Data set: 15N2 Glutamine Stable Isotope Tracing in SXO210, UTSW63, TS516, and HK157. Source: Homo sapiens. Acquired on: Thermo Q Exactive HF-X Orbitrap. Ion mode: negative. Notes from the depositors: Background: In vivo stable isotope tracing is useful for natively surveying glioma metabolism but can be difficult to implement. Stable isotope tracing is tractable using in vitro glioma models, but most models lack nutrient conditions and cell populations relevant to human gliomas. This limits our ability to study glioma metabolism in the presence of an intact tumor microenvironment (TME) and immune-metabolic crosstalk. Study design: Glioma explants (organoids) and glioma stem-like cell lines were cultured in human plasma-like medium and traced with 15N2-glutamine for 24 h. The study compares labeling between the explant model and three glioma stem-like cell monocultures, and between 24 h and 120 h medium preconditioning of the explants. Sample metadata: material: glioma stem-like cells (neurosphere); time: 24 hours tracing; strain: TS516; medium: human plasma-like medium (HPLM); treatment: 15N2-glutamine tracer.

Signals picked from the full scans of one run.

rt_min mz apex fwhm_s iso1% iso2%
7.45 113.014 2.2e5 7 - -
7.45 310.114 1.9e5 7 - -
7.45 257.036 1.3e5 8 - -
7.45 234.047 1.2e5 11 - -
7.45 250.021 1.0e5 11 - -
7.45 210.002 6.2e4 8 - -
7.45 182.020 4.6e4 24 - -
7.45 181.036 4.3e4 10 - -
7.45 379.028 4.2e4 8 - -
7.45 120.012 3.7e4 8 - -
7.46 131.046 1.5e5 7 - -
7.46 115.015 9.7e4 44 - -
7.46 172.992 5.6e4 6 - -
7.46 214.044 5.0e4 8 - -
7.46 164.994 5.0e4 52 - -
7.46 343.051 4.7e4 8 - -
7.46 137.986 4.1e4 22 - -
7.46 365.116 3.9e4 6 - -
7.48 283.029 7.6e5 9 5 -
7.48 190.018 6.9e5 9 5 -
7.48 203.994 5.6e5 10 - -
7.48 152.044 5.4e5 10 - -
7.48 212.065 5.0e5 11 - -
7.48 215.039 4.6e5 9 - -
7.48 310.125 3.0e5 8 16 -
7.48 436.164 2.8e5 7 - -
7.48 228.039 2.0e5 10 20 -
7.48 140.986 9.6e4 20 - -
7.48 294.069 9.6e4 7 - -
7.48 156.005 9.1e4 23 - -
7.48 494.123 9.0e4 7 - -
7.48 373.020 8.3e4 7 - -
7.48 363.004 5.7e4 9 - -
7.48 256.095 5.5e4 6 - -
7.48 257.924 5.0e4 10 - -
7.48 168.036 5.0e4 9 - -
7.48 191.067 4.9e4 6 - -
7.48 284.029 4.2e4 8 - -
7.48 126.905 3.9e4 18 - -
7.48 512.094 3.8e4 5 - -
7.48 552.082 3.8e4 5 - -
7.50 387.165 3.6e5 6 16 -
7.50 166.980 3.4e5 6 - -
7.50 341.072 3.2e5 8 - -
7.50 145.999 2.2e5 9 - -
7.50 357.046 2.2e5 9 - -
7.50 166.039 1.8e5 8 - -
7.50 282.033 1.8e5 10 - -
7.50 452.139 1.8e5 6 - -
7.50 292.072 1.6e5 9 - -
7.50 360.010 1.5e5 9 - -
7.50 241.091 1.5e5 8 - -
7.50 170.019 1.4e5 9 - -
7.50 510.097 1.4e5 7 - -
7.50 359.043 1.1e5 8 - -
7.50 245.979 1.1e5 11 - -
7.50 143.035 1.0e5 50 - -
7.50 226.977 9.5e4 7 - -
7.50 261.131 9.4e4 6 - -
7.50 170.010 9.3e4 9 - -
7.50 417.002 9.3e4 7 - -
7.50 284.110 8.9e4 9 - -
7.50 399.030 8.1e4 8 - -
7.50 321.069 6.8e4 9 - -
7.50 430.978 6.2e4 7 - -
7.50 136.943 6.0e4 16 - -
7.50 526.071 6.0e4 7 - -
7.50 265.103 5.9e4 6 - -
7.50 605.191 5.9e4 6 - -
7.50 147.996 5.8e4 10 - -
7.50 152.995 5.8e4 10 - -
7.50 263.950 5.7e4 8 - -
7.50 663.149 5.3e4 7 - -
7.50 341.150 5.1e4 6 - -
7.50 149.045 5.0e4 25 - -
7.50 188.024 4.8e4 13 - -
7.50 474.960 4.8e4 8 - -
7.50 401.027 4.4e4 7 - -
7.50 121.999 3.9e4 15 - -
7.52 112.051 6.6e5 9 - -
7.52 361.007 5.9e5 9 - -
7.52 320.072 3.8e5 7 - -
7.52 224.979 3.1e5 8 - -
7.52 366.108 2.7e5 10 - -
7.52 205.991 1.9e5 9 - -
7.52 124.015 1.9e5 8 - -
7.52 336.046 1.3e5 7 - -
7.52 171.006 1.2e5 9 - -
7.52 415.004 1.0e5 9 - -
7.52 305.095 9.7e4 9 - -
7.52 215.028 9.7e4 9 - -
7.52 343.069 9.5e4 8 - -
7.52 357.031 7.7e4 5 - -
7.52 247.976 7.6e4 11 - -
7.52 131.059 7.5e4 7 - -
7.52 261.953 6.6e4 10 - -
7.52 568.056 6.5e4 6 - -
7.52 95.980 6.2e4 10 - -
7.52 231.014 6.1e4 9 - -
7.52 297.108 6.1e4 6 - -
7.52 432.975 5.6e4 5 - -
7.52 265.019 5.5e4 11 - -
7.52 315.041 5.4e4 8 - -
7.52 176.056 5.2e4 14 - -
7.52 319.912 5.1e4 10 - -
7.52 193.026 5.0e4 34 - -
7.52 570.053 4.6e4 7 - -
7.52 381.090 4.4e4 7 - -
7.52 96.009 4.4e4 44 - -
7.52 239.059 4.2e4 10 - -
7.52 321.909 4.1e4 8 - -
7.52 178.072 4.0e4 7 - -
7.52 343.994 4.0e4 6 - -
7.52 188.068 3.7e4 6 - -
7.52 83.025 3.7e4 8 - -
7.54 96.970 5.0e5 24 - -
7.54 168.018 4.0e5 9 - -
7.54 166.013 2.6e5 8 - -
7.54 211.001 2.3e5 7 - -
7.54 130.064 1.7e5 8 - -
7.54 251.998 1.4e5 9 - -
7.54 230.016 1.2e5 8 - -
7.54 165.005 8.7e4 8 - -
7.54 126.031 8.0e4 25 - -
7.54 189.024 7.8e4 11 - -
7.54 96.020 7.2e4 9 - -
7.54 180.087 6.1e4 9 - -
7.54 240.953 5.7e4 6 - -
7.54 294.991 5.6e4 9 - -
7.54 347.103 5.1e4 8 - -
7.54 165.058 4.8e4 10 - -
7.54 289.995 4.4e4 13 - -
7.54 77.636 3.6e4 21 - -
7.56 271.102 3.6e5 7 - -
7.56 306.100 1.8e5 6 - -
7.56 134.047 9.9e4 27 - -
7.56 300.002 9.6e4 8 - -
7.56 287.076 9.6e4 6 - -
7.56 308.116 8.0e4 11 - -
7.56 222.024 6.7e4 7 - -
7.56 308.061 6.1e4 5 - -
7.56 181.036 5.5e4 7 - -
7.56 300.890 4.3e4 18 - -
7.56 157.006 4.3e4 46 - -
7.56 101.079 3.9e4 41 - -
7.56 161.973 3.7e4 8 - -
7.58 74.025 2.5e5 9 - -
7.58 203.028 1.6e5 7 - -
7.58 307.113 1.4e5 7 - -
7.58 292.016 1.2e5 7 - -
7.58 334.125 1.0e5 7 - -
7.58 85.029 8.9e4 61 - -
7.58 155.059 8.7e4 13 - -
7.58 198.015 7.3e4 39 - -
7.58 186.017 5.8e4 6 - -
7.58 344.072 5.4e4 5 - -
7.58 119.011 5.1e4 15 - -
7.58 174.007 4.8e4 8 - -
7.58 156.993 3.7e4 7 - -
7.60 176.009 6.6e5 6 - -
7.60 72.009 2.5e5 8 - -
7.60 259.091 2.3e5 6 - -
7.60 200.054 1.9e5 6 - -
7.60 178.006 1.9e5 7 - -
7.60 239.039 1.5e5 6 - -
7.60 170.043 1.4e5 6 - -
7.60 76.970 1.4e5 20 - -
7.60 176.044 1.3e5 5 - -
7.60 110.072 1.3e5 13 - -
7.60 295.102 1.3e5 5 - -
7.60 191.983 8.0e4 6 - -
7.60 127.999 7.9e4 84 - -
7.60 140.033 7.5e4 7 - -
7.60 158.043 6.7e4 5 - -
7.60 116.928 6.6e4 22 - -
7.60 154.966 5.5e4 21 - -
7.60 96.977 3.8e4 7 - -
7.60 109.040 3.7e4 22 - -
7.62 214.018 1.6e5 6 - -
7.62 118.969 8.9e4 7 - -
7.62 122.033 6.0e4 9 - -
7.62 155.037 4.7e4 24 - -
7.64 252.038 1.8e5 6 - -
7.64 121.944 1.1e5 6 - -
7.66 98.967 5.4e5 5 - -
7.66 154.058 5.7e4 10 - -
7.66 74.962 5.0e4 6 - -
7.67 286.772 2.3e5 6 - -
7.67 268.801 2.2e5 6 - -
7.67 270.798 1.4e5 6 - -
7.67 266.803 1.3e5 6 - -
7.67 172.830 8.5e4 13 - -
7.67 122.024 7.8e4 22 - -
7.69 290.088 3.9e5 7 - -
7.69 321.003 3.7e5 8 - -
7.69 284.774 3.4e5 6 - -
7.69 152.883 2.9e5 10 - -
7.69 231.010 2.8e5 9 - -
7.69 80.917 2.8e5 5 - -
7.69 150.886 2.5e5 10 - -
